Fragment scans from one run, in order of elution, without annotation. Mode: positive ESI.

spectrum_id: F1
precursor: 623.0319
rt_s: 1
mass: [125.954, 269.920, 287.931, 289.926, 290.910, 291.921, 329.944, 331.940, 333.937, 349.952, 351.948, 353.943, 373.952, 393.961, 395.958, 413.968, 415.964, 455.980, 457.977, 475.988, 477.984, 478.980, 540.003, 541.005, 558.015, 623.032]
rel_int: [4, 4, 4, 8, 4, 4, 4, 12, 4, 4, 8, 5, 4, 22, 5, 17, 13, 21, 6, 25, 39, 4, 98, 11, 36, 100]

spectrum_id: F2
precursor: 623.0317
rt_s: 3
mass: [289.927, 331.939, 351.947, 393.962, 413.968, 415.965, 455.982, 457.976, 475.987, 477.983, 478.983, 540.003, 541.006, 558.014, 623.032]
rel_int: [5, 7, 6, 17, 10, 11, 14, 4, 16, 30, 3, 84, 11, 27, 100]

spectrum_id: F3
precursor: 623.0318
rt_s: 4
mass: [125.954, 287.930, 289.926, 290.911, 331.940, 351.948, 353.944, 373.953, 393.961, 395.956, 413.968, 415.964, 455.980, 457.977, 475.988, 477.984, 540.003, 541.006, 558.015, 559.018, 623.032]
rel_int: [4, 4, 6, 4, 11, 7, 4, 4, 19, 4, 12, 12, 17, 5, 21, 34, 88, 10, 29, 4, 100]

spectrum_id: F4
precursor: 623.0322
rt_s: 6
mass: [269.918, 287.931, 289.926, 291.923, 331.940, 351.948, 353.945, 393.961, 413.968, 415.964, 455.981, 457.977, 475.987, 477.984, 540.003, 541.005, 558.013, 623.032]
rel_int: [4, 4, 6, 4, 9, 7, 4, 19, 12, 11, 18, 5, 18, 35, 89, 11, 29, 100]

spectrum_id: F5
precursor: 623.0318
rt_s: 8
mass: [287.931, 289.926, 329.945, 331.940, 333.934, 351.948, 353.942, 373.954, 393.961, 413.968, 415.963, 455.981, 457.977, 475.988, 477.984, 478.984, 540.003, 541.005, 558.014, 559.016, 623.032]
rel_int: [4, 5, 4, 9, 4, 7, 4, 4, 17, 13, 11, 17, 5, 20, 32, 4, 86, 10, 29, 4, 100]

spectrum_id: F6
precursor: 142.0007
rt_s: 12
mass: [82.950, 91.012, 100.966, 110.963, 111.981, 112.989, 118.981, 119.984, 125.998, 136.994, 137.994, 138.993]
rel_int: [4, 4, 30, 4, 7, 11, 56, 11, 5, 100, 14, 5]

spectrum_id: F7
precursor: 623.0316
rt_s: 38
mass: [289.925, 331.939, 333.936, 351.947, 353.945, 393.961, 395.958, 413.967, 415.963, 455.981, 457.976, 475.987, 477.984, 478.983, 540.003, 541.005, 558.014, 559.017, 623.032]
rel_int: [5, 9, 4, 6, 4, 17, 4, 11, 11, 16, 6, 18, 33, 4, 87, 10, 30, 4, 100]

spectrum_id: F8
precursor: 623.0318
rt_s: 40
mass: [289.927, 331.940, 351.948, 353.943, 393.961, 413.968, 415.963, 455.981, 457.976, 475.988, 477.984, 478.982, 540.003, 541.005, 558.014, 623.032]
rel_int: [4, 9, 7, 4, 19, 11, 12, 15, 5, 18, 33, 4, 86, 9, 31, 100]

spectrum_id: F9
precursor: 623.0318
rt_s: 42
mass: [289.925, 331.940, 351.948, 353.942, 393.961, 413.968, 415.964, 455.980, 457.977, 475.987, 477.984, 478.983, 540.003, 541.004, 558.014, 559.016, 623.032]
rel_int: [5, 9, 7, 4, 17, 11, 11, 16, 5, 19, 33, 4, 89, 11, 28, 4, 100]

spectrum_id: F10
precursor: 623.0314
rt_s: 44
mass: [289.925, 331.940, 333.935, 351.947, 353.943, 393.961, 413.968, 415.964, 455.981, 457.977, 475.987, 477.984, 478.982, 540.003, 541.005, 558.014, 559.016, 623.032]
rel_int: [6, 10, 4, 7, 4, 18, 13, 11, 15, 5, 21, 33, 4, 87, 11, 33, 4, 100]

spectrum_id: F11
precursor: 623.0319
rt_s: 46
mass: [289.926, 329.944, 331.940, 333.936, 351.948, 353.943, 393.961, 413.968, 415.963, 455.981, 457.978, 475.988, 477.984, 478.984, 540.003, 541.006, 558.015, 559.018, 623.032]
rel_int: [5, 4, 10, 4, 8, 4, 16, 13, 12, 17, 5, 20, 33, 4, 86, 11, 31, 4, 100]

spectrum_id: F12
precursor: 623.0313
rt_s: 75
mass: [289.926, 291.923, 329.945, 331.939, 351.948, 393.961, 413.967, 415.964, 455.982, 457.977, 475.988, 477.983, 540.003, 541.006, 558.014, 559.018, 623.032]
rel_int: [4, 4, 4, 9, 8, 19, 12, 10, 16, 5, 18, 31, 87, 11, 29, 4, 100]

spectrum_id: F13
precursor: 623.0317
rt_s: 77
mass: [289.926, 331.940, 351.949, 393.962, 413.968, 415.964, 455.980, 457.977, 475.988, 477.983, 540.003, 541.006, 558.013, 623.031]
rel_int: [5, 9, 6, 16, 12, 11, 16, 5, 16, 31, 84, 11, 28, 100]

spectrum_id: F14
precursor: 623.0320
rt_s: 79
mass: [269.917, 287.931, 289.926, 290.910, 331.939, 351.948, 353.944, 393.961, 413.968, 415.963, 455.980, 457.977, 475.988, 477.984, 478.983, 540.002, 541.006, 558.015, 623.032]
rel_int: [4, 4, 5, 4, 9, 7, 4, 16, 11, 11, 15, 5, 19, 32, 4, 82, 10, 29, 100]

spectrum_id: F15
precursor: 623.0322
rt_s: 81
mass: [289.927, 331.939, 333.935, 351.947, 353.943, 373.954, 393.961, 413.968, 415.963, 455.981, 457.978, 475.989, 477.984, 540.003, 541.007, 558.014, 623.032]
rel_int: [4, 9, 4, 5, 5, 4, 16, 12, 11, 16, 6, 16, 30, 83, 11, 29, 100]

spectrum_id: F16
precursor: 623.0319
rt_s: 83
mass: [289.926, 331.940, 351.948, 353.945, 393.960, 395.956, 413.968, 415.964, 455.981, 457.976, 475.988, 477.984, 478.982, 540.003, 541.007, 558.014, 559.016, 623.032]
rel_int: [5, 9, 7, 4, 18, 4, 13, 11, 17, 4, 20, 31, 4, 83, 10, 28, 4, 100]

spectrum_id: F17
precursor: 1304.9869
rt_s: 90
mass: [622.011, 683.968, 685.947, 701.966, 702.968, 703.967, 711.961, 713.955, 724.999, 726.993, 1304.970]
rel_int: [7, 8, 5, 100, 10, 49, 16, 7, 7, 12, 18]

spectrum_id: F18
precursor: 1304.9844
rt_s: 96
mass: [434.357, 683.950, 701.966, 702.966, 703.963, 704.876, 704.967, 711.981, 726.974, 983.428, 1304.989]
rel_int: [5, 15, 100, 9, 34, 5, 5, 9, 8, 10, 12]

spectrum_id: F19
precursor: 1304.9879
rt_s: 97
mass: [683.958, 701.966, 702.970, 703.964, 704.953, 711.964, 724.980, 1304.990]
rel_int: [7, 100, 17, 42, 7, 5, 15, 9]

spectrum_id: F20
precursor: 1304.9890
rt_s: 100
mass: [701.962, 702.964, 703.963, 704.958, 711.961, 714.959, 724.983, 726.979, 1304.974]
rel_int: [100, 13, 68, 11, 9, 5, 13, 6, 7]

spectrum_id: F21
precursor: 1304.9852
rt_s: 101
mass: [148.029, 681.964, 683.948, 701.962, 702.961, 703.958, 711.950, 724.966, 726.972]
rel_int: [4, 7, 6, 100, 17, 38, 12, 8, 4]

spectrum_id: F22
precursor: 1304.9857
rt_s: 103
mass: [622.038, 683.959, 701.960, 702.955, 703.970, 711.965, 713.945, 725.993, 1304.978]
rel_int: [6, 10, 100, 7, 47, 11, 6, 5, 12]

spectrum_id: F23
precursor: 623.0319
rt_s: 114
mass: [289.926, 291.921, 331.940, 351.947, 353.943, 393.961, 413.969, 415.963, 455.980, 457.977, 475.986, 477.983, 478.983, 540.003, 541.006, 558.013, 559.017, 623.032]
rel_int: [5, 4, 8, 6, 4, 17, 11, 11, 15, 5, 18, 31, 4, 85, 10, 28, 4, 100]

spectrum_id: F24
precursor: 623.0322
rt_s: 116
mass: [269.918, 289.926, 331.939, 351.948, 393.961, 395.958, 413.967, 415.965, 455.980, 457.976, 475.988, 477.983, 540.003, 541.006, 558.014, 559.018, 623.032]
rel_int: [4, 6, 10, 8, 20, 4, 12, 12, 17, 6, 20, 33, 91, 10, 29, 4, 100]

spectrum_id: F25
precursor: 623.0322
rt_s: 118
mass: [289.926, 331.939, 351.947, 353.943, 393.961, 413.968, 415.964, 455.981, 457.975, 475.988, 477.984, 540.003, 541.005, 558.014, 623.032]
rel_int: [5, 9, 6, 4, 16, 11, 9, 16, 5, 18, 31, 81, 10, 27, 100]

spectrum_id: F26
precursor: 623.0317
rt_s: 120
mass: [287.929, 289.927, 331.939, 351.946, 353.943, 373.952, 393.960, 395.955, 413.967, 415.962, 455.980, 457.977, 475.988, 477.984, 478.982, 540.003, 541.005, 558.014, 623.032]
rel_int: [4, 6, 9, 7, 4, 4, 18, 4, 10, 11, 16, 6, 17, 31, 4, 87, 10, 29, 100]

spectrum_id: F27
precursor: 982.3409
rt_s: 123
mass: [127.006, 145.015, 146.016, 163.029, 178.967, 181.040, 271.064, 289.080, 325.097, 326.098, 487.162, 649.221]
rel_int: [6, 51, 4, 33, 4, 4, 7, 5, 100, 13, 12, 4]

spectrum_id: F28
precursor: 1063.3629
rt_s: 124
mass: [84.982, 127.002, 145.015, 163.029, 164.036, 271.064, 289.078, 325.097, 326.104, 487.164, 649.219, 1005.847]
rel_int: [4, 5, 24, 35, 4, 3, 9, 100, 12, 15, 6, 3]

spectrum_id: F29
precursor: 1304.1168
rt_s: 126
mass: [84.985, 145.015, 163.029, 289.075, 325.099, 326.105, 487.160, 649.214, 650.225, 811.276, 812.284]
rel_int: [6, 21, 28, 7, 100, 18, 30, 10, 5, 5, 4]

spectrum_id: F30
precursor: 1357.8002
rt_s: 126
mass: [84.985, 127.006, 145.016, 163.029, 271.060, 289.081, 290.075, 325.098, 326.100, 327.106, 487.162, 649.219, 651.220, 811.286]
rel_int: [4, 4, 27, 41, 6, 4, 4, 100, 12, 6, 23, 9, 5, 8]

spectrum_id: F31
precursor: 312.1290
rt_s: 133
mass: [80.004, 95.042, 105.028, 106.028, 114.018, 119.046, 126.019, 131.051, 133.028, 133.065, 134.065, 143.051, 145.067, 147.083, 152.038, 157.069, 159.087, 161.065, 162.066, 173.067, 174.099, 175.082, 179.075, 185.068, 191.080, 192.077, 193.094, 198.049, 202.096, 203.078, 203.095, 220.110, 230.096, 248.109, 266.120, 294.115]
rel_int: [15, 19, 16, 18, 10, 35, 10, 12, 10, 46, 11, 17, 23, 26, 51, 24, 11, 76, 10, 21, 17, 19, 11, 16, 38, 13, 38, 17, 40, 12, 13, 43, 22, 37, 100, 15]

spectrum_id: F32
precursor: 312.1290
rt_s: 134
mass: [80.003, 94.023, 95.042, 105.029, 106.025, 119.047, 126.018, 131.049, 132.045, 133.028, 133.065, 145.067, 146.065, 147.049, 147.084, 152.038, 157.069, 160.082, 161.065, 162.069, 163.045, 173.067, 174.062, 174.099, 175.083, 191.079, 192.075, 193.095, 202.097, 203.081, 220.110, 230.095, 248.107, 266.120, 267.122, 312.129]
rel_int: [17, 11, 29, 14, 9, 41, 15, 15, 14, 11, 54, 26, 13, 9, 18, 36, 29, 12, 82, 8, 15, 10, 12, 20, 29, 18, 17, 32, 46, 14, 51, 9, 39, 100, 16, 22]

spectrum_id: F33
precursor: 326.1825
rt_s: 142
mass: [95.006, 109.062, 111.038, 121.061, 123.044, 125.022, 132.032, 133.066, 135.045, 135.085, 139.041, 140.043, 145.065, 146.050, 159.085, 163.081, 172.066, 177.099, 178.102, 181.091, 191.085, 195.111, 196.115, 255.056, 326.182]
rel_int: [16, 4, 4, 5, 7, 12, 9, 4, 5, 4, 77, 8, 10, 10, 10, 16, 5, 22, 6, 17, 4, 100, 16, 4, 8]

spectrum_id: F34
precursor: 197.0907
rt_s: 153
mass: [76.992, 79.008, 81.025, 91.011, 93.026, 95.007, 95.043, 105.005, 105.029, 106.032, 107.045, 108.049, 109.026, 109.062, 115.015, 117.031, 119.013, 119.047, 121.026, 123.043, 123.079, 131.052, 132.921, 133.065, 134.068, 135.045, 135.081, 137.059, 138.031, 143.050, 146.040, 150.937, 161.065, 168.947, 179.078, 180.082]
rel_int: [4, 4, 6, 41, 15, 7, 6, 8, 66, 5, 34, 7, 5, 14, 5, 7, 7, 14, 4, 4, 4, 9, 5, 100, 6, 6, 11, 6, 7, 6, 6, 9, 23, 5, 33, 6]

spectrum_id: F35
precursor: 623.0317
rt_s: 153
mass: [289.926, 291.922, 331.941, 351.948, 353.943, 393.960, 413.968, 415.963, 455.979, 457.976, 475.989, 477.984, 478.979, 540.003, 541.007, 558.014, 623.032]
rel_int: [4, 4, 7, 6, 4, 16, 12, 10, 14, 6, 16, 29, 4, 78, 9, 26, 100]

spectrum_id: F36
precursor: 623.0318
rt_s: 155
mass: [287.930, 289.927, 291.921, 331.939, 351.947, 373.951, 393.959, 413.968, 415.964, 455.980, 457.974, 475.987, 477.984, 540.002, 541.006, 558.013, 623.032]
rel_int: [4, 4, 3, 9, 7, 4, 16, 11, 11, 14, 4, 19, 31, 82, 10, 28, 100]

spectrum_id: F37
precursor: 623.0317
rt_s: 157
mass: [289.927, 331.940, 351.947, 393.961, 413.968, 415.964, 455.981, 457.977, 475.988, 477.984, 540.003, 541.006, 558.014, 559.015, 623.032]
rel_int: [5, 7, 6, 16, 11, 10, 15, 5, 18, 30, 87, 9, 26, 3, 100]

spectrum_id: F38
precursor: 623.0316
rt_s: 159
mass: [289.925, 331.941, 351.947, 393.960, 395.956, 413.969, 415.963, 455.981, 457.977, 475.987, 477.984, 540.003, 541.005, 558.014, 623.032]
rel_int: [4, 9, 5, 15, 4, 10, 10, 14, 5, 17, 29, 84, 10, 27, 100]

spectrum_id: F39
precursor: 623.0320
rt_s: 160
mass: [287.930, 289.926, 290.910, 331.941, 351.948, 393.960, 395.959, 413.968, 415.963, 455.981, 457.977, 475.988, 477.984, 478.985, 540.003, 541.004, 558.013, 623.032]
rel_int: [4, 4, 4, 8, 6, 17, 4, 11, 10, 13, 5, 18, 32, 5, 79, 9, 27, 100]

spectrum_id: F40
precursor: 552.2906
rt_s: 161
mass: [86.052, 104.066, 184.046, 185.049, 534.277, 552.292]
rel_int: [5, 11, 100, 9, 3, 11]

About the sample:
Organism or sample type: Pseudo-nitzschia multistriata
MS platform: impact HD
Study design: and exo-metabolomes of different Pseudo-nitzschia multistriata diatom strains were profiled by LC-MS/MS. Cell pellets (endometabolome) and culture medium extracts (exometabolome) from many strains were analysed, together with medium blanks and QC runs.
Material: cells (endometabolome)
Dataset: Pseudo-nitzschia multistriata
